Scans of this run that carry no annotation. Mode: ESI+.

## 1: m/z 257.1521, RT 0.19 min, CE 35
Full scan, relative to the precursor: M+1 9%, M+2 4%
#M/Z	Rel. Int. %
212.0945	100.0

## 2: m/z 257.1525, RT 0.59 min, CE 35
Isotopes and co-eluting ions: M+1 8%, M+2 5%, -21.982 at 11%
#M/Z	Rel. Int. %
194.1181	4.8
194.1374	5.3
212.0946	100.0

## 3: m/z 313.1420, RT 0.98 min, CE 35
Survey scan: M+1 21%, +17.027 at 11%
#M/Z	Rel. Int. %
91.0545	100.0
149.0231	43.4
176.1071	4.6
193.1331	10.0
221.1289	4.4

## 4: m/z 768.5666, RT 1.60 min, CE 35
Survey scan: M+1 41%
#M/Z	Rel. Int. %
57.0705	4.4
184.0729	12.0
263.0458	15.4
319.1084	61.7
375.1707	100.0

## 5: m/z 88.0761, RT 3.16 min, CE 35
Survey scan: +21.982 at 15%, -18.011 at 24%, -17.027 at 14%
#M/Z	Rel. Int. %
50.4802	9.4
51.3917	8.7
72.0813	100.0

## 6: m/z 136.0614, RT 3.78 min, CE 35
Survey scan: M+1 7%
#M/Z	Rel. Int. %
119.0354	1.3
136.0615	100.0

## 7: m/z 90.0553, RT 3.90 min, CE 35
#M/Z	Rel. Int. %
65.1791	8.6
72.0813	100.0
79.3737	8.6
84.2551	10.2
84.5197	7.9

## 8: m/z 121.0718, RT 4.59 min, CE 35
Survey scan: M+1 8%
#M/Z	Rel. Int. %
61.0403	100.0

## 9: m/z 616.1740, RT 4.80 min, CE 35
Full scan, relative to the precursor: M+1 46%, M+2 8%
#M/Z	Rel. Int. %
61.9071	5.1
498.1484	6.4
557.1625	100.0
616.1749	37.7

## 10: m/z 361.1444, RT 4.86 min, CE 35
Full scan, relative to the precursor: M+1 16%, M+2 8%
#M/Z	Rel. Int. %
212.0946	100.0

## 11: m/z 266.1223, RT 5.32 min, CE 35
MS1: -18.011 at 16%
#M/Z	Rel. Int. %
65.9863	21.2
136.0620	100.0
152.0566	87.6
173.0891	23.3

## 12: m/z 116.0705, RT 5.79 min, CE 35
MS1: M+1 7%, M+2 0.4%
#M/Z	Rel. Int. %
70.0657	100.0
116.0707	46.5

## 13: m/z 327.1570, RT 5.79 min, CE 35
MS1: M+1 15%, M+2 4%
#M/Z	Rel. Int. %
212.0945	100.0

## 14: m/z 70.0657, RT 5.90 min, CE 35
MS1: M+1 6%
#M/Z	Rel. Int. %
68.0501	1.6
70.0657	100.0

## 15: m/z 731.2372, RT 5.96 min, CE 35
#M/Z	Rel. Int. %
557.1626	46.4
616.1754	100.0

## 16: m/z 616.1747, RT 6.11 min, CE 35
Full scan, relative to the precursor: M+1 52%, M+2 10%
#M/Z	Rel. Int. %
61.9072	4.9
498.1477	7.5
557.1627	100.0
616.1744	35.4

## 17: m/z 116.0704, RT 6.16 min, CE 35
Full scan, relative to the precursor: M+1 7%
#M/Z	Rel. Int. %
70.0657	100.0
116.0706	45.2

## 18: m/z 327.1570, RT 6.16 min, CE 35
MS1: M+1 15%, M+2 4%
#M/Z	Rel. Int. %
212.0946	100.0

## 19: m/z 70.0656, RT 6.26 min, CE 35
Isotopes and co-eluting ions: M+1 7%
#M/Z	Rel. Int. %
68.0500	1.4
70.0657	100.0

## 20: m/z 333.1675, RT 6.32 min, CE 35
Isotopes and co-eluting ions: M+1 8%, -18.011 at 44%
#M/Z	Rel. Int. %
212.0945	100.0

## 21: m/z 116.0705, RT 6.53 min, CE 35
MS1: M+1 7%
#M/Z	Rel. Int. %
70.0657	100.0
116.0706	48.3

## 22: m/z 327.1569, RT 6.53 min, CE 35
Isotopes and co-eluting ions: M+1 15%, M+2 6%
#M/Z	Rel. Int. %
212.0945	100.0

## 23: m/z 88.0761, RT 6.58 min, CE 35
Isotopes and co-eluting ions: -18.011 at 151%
#M/Z	Rel. Int. %
51.4284	7.3
72.0813	100.0

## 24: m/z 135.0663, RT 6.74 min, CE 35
#M/Z	Rel. Int. %
64.0705	16.4
91.0546	94.3
93.8714	16.9
107.0158	16.6
119.0492	100.0

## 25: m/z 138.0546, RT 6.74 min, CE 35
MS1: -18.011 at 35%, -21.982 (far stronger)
#M/Z	Rel. Int. %
55.9169	28.0
138.0549	100.0

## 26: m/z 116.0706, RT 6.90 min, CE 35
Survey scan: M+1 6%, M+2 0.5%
#M/Z	Rel. Int. %
70.0657	100.0
116.0706	47.1

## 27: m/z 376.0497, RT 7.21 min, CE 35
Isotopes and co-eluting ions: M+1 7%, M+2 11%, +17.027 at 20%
#M/Z	Rel. Int. %
126.0217	100.0

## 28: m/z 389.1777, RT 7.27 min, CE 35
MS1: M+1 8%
#M/Z	Rel. Int. %
104.1071	100.0
124.9996	5.1
184.0729	6.6
258.1094	44.0

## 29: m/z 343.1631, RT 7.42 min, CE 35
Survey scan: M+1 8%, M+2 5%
#M/Z	Rel. Int. %
90.0553	3.3
132.0765	32.6
212.0946	100.0

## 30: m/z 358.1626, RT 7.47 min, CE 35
#M/Z	Rel. Int. %
212.0946	100.0

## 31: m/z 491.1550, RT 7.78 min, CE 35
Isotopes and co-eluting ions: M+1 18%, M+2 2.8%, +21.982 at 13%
#M/Z	Rel. Int. %
86.0968	4.4
184.0730	100.0

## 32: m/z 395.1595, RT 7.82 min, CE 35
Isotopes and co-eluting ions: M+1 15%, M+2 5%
#M/Z	Rel. Int. %
86.0967	4.0
184.0729	100.0

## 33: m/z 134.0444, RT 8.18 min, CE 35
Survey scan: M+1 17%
#M/Z	Rel. Int. %
74.0242	100.0
88.0397	87.4
116.0343	16.1
134.0446	13.0

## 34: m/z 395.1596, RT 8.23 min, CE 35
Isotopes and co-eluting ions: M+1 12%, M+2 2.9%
#M/Z	Rel. Int. %
86.0968	4.2
184.0730	100.0

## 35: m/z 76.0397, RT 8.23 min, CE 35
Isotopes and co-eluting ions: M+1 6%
#M/Z	Rel. Int. %
58.0658	11.4
58.1962	4.1
61.9814	4.9
63.8554	4.3
67.8465	4.9
68.2060	5.1
71.5995	4.6
76.0398	100.0

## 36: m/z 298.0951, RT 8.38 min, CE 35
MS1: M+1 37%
#M/Z	Rel. Int. %
97.0282	4.6
117.9065	4.2
136.0615	100.0
168.7952	4.4

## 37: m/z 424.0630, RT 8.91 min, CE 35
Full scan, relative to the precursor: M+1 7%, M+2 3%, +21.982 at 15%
#M/Z	Rel. Int. %
142.0262	100.0

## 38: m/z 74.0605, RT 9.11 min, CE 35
#M/Z	Rel. Int. %
56.6297	52.8
58.0658	100.0

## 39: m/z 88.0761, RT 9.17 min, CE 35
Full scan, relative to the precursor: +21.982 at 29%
#M/Z	Rel. Int. %
60.4833	7.6
63.6753	8.6
72.0813	100.0
85.3910	9.4

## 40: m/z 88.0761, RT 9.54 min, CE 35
#M/Z	Rel. Int. %
56.9133	9.4
60.4990	8.2
72.0813	100.0
73.9207	9.1

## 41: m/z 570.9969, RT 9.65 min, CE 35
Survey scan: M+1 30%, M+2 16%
#M/Z	Rel. Int. %
97.0287	12.7
136.0615	100.0
178.0720	31.2
214.0718	8.9
232.0825	39.6
250.0927	10.5
298.8962	10.3
316.9068	38.4
335.9727	4.8
353.9845	6.0
370.0379	3.9
376.9062	17.7
388.0493	10.7
415.9385	8.7
433.9496	8.8
450.0057	8.9
468.0155	34.1
529.9717	11.8

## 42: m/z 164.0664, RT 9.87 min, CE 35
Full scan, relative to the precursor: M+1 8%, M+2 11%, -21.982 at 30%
#M/Z	Rel. Int. %
73.0654	42.8
85.8629	26.9
118.0867	40.5
120.0328	31.3
120.0810	100.0
124.0867	65.0
131.8219	32.4
149.0229	48.2

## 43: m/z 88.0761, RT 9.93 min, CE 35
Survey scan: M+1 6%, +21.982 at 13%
#M/Z	Rel. Int. %
52.4650	8.7
53.3265	9.1
54.2691	9.2
57.4089	10.0
59.1423	8.9
64.8934	9.6
72.0814	100.0
74.6865	10.5
75.0040	10.8

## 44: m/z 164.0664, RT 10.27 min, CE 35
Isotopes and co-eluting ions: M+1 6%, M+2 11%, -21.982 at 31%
#M/Z	Rel. Int. %
50.9097	29.9
73.0653	33.9
85.0436	28.5
118.0863	37.9
120.0814	100.0
124.0878	82.9
134.8322	31.3
161.9448	37.8

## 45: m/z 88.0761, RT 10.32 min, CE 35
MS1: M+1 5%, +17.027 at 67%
#M/Z	Rel. Int. %
51.6910	9.2
54.2047	10.1
58.5229	12.2
70.5687	10.6
72.0813	100.0
74.6359	13.3
82.0553	10.5

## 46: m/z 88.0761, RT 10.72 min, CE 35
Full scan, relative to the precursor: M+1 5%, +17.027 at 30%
#M/Z	Rel. Int. %
52.8255	10.5
54.8199	9.1
70.6100	10.9
72.0812	100.0

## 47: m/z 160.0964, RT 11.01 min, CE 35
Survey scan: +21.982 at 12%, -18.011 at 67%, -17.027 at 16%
#M/Z	Rel. Int. %
52.3942	76.3
56.7474	71.2
70.7394	69.9
75.2963	94.3
91.2879	100.0
98.0605	93.0
107.2283	72.4
152.6030	83.2
155.1940	87.4

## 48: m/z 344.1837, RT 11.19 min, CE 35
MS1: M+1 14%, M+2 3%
#M/Z	Rel. Int. %
212.0945	100.0

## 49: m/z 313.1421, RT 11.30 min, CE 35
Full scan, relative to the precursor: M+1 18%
#M/Z	Rel. Int. %
91.0546	100.0
149.0230	45.4
176.1074	3.5
193.1337	5.5

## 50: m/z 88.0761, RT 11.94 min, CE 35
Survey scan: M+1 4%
#M/Z	Rel. Int. %
52.2238	9.7
53.2500	11.4
54.6882	9.6
72.0813	100.0
73.8195	10.7
77.0988	10.4
84.2485	10.9

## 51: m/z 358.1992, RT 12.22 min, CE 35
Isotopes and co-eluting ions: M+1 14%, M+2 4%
#M/Z	Rel. Int. %
212.0947	100.0

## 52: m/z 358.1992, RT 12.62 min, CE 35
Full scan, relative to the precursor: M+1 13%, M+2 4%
#M/Z	Rel. Int. %
212.0946	100.0

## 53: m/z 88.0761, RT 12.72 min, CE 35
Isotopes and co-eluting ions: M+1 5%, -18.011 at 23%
#M/Z	Rel. Int. %
55.8644	9.5
59.1371	8.8
67.0343	9.2
72.0815	100.0
85.1734	10.5

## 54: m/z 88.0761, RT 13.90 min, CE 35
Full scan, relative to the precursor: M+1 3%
#M/Z	Rel. Int. %
65.3456	11.3
67.0563	11.3
72.0813	100.0
76.2705	13.2

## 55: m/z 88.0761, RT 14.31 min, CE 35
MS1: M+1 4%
#M/Z	Rel. Int. %
72.0813	100.0

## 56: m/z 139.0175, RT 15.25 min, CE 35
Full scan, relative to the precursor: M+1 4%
#M/Z	Rel. Int. %
56.9655	100.0

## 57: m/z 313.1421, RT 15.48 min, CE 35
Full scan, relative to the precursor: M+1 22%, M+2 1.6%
#M/Z	Rel. Int. %
91.0545	100.0
149.0230	48.7
176.0254	5.1
193.1334	6.7
221.1281	3.4

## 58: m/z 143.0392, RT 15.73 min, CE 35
#M/Z	Rel. Int. %
97.0078	16.7
102.0132	3.7
120.0236	100.0

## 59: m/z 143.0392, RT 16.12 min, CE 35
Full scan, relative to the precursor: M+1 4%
#M/Z	Rel. Int. %
97.0077	15.6
98.0608	3.5
120.0235	100.0
124.9377	3.2
143.0396	3.7

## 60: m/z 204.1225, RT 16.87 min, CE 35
#M/Z	Rel. Int. %
68.0391	23.0
78.9639	26.9
79.9908	32.6
123.0801	36.1
136.9496	100.0
141.0303	27.5
154.9983	48.8
162.9289	58.4

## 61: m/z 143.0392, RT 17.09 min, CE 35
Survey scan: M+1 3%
#M/Z	Rel. Int. %
97.0080	19.0
102.0132	3.3
120.0236	100.0
124.9377	3.3
143.0394	4.3

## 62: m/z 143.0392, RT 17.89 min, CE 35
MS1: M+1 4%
#M/Z	Rel. Int. %
97.0077	16.5
120.0236	100.0
143.0396	5.6

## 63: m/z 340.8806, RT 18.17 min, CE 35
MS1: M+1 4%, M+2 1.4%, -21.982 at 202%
#M/Z	Rel. Int. %
128.9534	100.0
234.9173	3.6

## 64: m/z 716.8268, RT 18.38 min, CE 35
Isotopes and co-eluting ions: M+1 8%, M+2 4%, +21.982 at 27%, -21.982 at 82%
#M/Z	Rel. Int. %
128.9533	98.8
340.8812	4.8
380.8741	3.1
446.8452	100.0
464.8559	7.6
486.8376	23.9

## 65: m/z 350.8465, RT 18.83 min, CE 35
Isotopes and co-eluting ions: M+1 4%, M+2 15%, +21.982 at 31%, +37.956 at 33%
#M/Z	Rel. Int. %
144.9272	25.2
160.9010	100.0

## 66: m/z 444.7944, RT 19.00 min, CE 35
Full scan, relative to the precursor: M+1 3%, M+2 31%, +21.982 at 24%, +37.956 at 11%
#M/Z	Rel. Int. %
160.9011	25.1
176.8750	100.0
282.8385	5.3

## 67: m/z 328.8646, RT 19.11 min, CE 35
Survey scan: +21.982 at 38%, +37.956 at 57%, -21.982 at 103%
#M/Z	Rel. Int. %
98.9845	5.7
144.9272	20.0
160.9010	100.0

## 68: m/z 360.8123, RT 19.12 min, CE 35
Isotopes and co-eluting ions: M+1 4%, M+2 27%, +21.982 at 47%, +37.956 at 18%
#M/Z	Rel. Int. %
160.9012	15.1
176.8750	100.0

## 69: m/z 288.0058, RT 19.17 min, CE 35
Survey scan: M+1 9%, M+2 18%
#M/Z	Rel. Int. %
52.0706	25.6
80.0624	26.6
119.0608	30.7
119.0857	33.8
226.7803	30.9
243.9809	100.0
282.7318	34.6

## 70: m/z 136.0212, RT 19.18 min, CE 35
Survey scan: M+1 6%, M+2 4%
#M/Z	Rel. Int. %
55.9897	3.0
133.9708	3.8
136.0212	100.0

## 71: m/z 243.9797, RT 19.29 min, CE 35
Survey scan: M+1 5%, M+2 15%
#M/Z	Rel. Int. %
55.6617	60.6
74.8970	79.1
91.2847	100.0
95.9815	79.5
105.2092	71.9
112.2821	76.3
130.8372	82.9

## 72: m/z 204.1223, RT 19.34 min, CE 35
#M/Z	Rel. Int. %
54.1770	63.4
56.6774	64.7
78.5672	100.0
81.0990	81.9
124.9981	90.4
187.2952	83.3

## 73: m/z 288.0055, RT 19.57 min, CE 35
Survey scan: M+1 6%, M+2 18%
#M/Z	Rel. Int. %
80.9999	35.3
92.0700	38.0
119.0859	55.5
135.1807	36.5
221.8801	37.2
243.9809	100.0

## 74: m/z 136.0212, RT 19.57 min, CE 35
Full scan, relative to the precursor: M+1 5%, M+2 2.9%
#M/Z	Rel. Int. %
91.0542	6.7
136.0213	100.0

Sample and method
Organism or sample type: Mus musculus
Acquired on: Thermo Q Exactive Orbitrap
Study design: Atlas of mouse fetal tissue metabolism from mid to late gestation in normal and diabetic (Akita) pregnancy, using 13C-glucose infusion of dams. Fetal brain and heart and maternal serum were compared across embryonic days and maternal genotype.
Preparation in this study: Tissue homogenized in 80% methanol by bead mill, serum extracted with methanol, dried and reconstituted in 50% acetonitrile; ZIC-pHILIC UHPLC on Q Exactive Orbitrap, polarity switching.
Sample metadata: material: fetal brain; health: normal pregnancy (euglycemic); time: embryonic day 10; treatment: 13C-glucose infusion of dam for 3 hours; genotype: wild type dam
Title: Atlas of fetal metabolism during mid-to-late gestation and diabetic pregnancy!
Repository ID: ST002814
